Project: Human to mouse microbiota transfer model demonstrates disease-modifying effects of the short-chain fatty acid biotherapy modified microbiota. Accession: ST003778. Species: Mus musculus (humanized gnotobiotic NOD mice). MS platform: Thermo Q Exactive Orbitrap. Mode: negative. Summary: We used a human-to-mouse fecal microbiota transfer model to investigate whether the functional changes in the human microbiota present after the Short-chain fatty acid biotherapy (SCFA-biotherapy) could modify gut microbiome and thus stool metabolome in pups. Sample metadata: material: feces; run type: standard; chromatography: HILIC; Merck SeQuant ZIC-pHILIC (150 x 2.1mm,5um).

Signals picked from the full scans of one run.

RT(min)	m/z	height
1.59	130.041	1.6e5
1.59	110.036	1.5e5
1.59	186.078	1.5e5
1.59	161.047	1.4e5
2.03	106.041	1.4e6
2.03	121.052	8.2e5
2.03	107.036	8.2e5
2.03	109.041	7.5e5
2.03	132.057	7.1e5
2.03	163.062	6.6e5
2.03	148.052	5.7e5
2.03	136.052	5.6e5
2.03	145.052	5.1e5
2.03	122.036	4.3e5
2.03	131.036	3.9e5
2.03	150.067	3.5e5
2.03	171.067	3.2e5
2.03	120.057	3.1e5
2.03	133.052	3.1e5
2.03	134.036	3.1e5
2.03	157.051	2.9e5
2.03	124.052	2.8e5
2.03	147.067	2.7e5
2.03	159.067	2.7e5
2.03	90.971	2.6e5
2.03	130.041	2.5e5
2.03	123.056	1.9e5
2.03	138.067	1.9e5
2.03	91.030	1.8e5
2.03	132.868	1.8e5
2.03	134.865	1.7e5
2.03	172.958	1.7e5
2.03	186.078	1.6e5
2.03	118.041	1.6e5
2.03	110.036	1.6e5
2.03	187.062	1.5e5
2.82	90.971	1.5e5
3.02	106.041	1.2e6
3.02	109.041	2.7e5
3.02	107.036	2.0e5
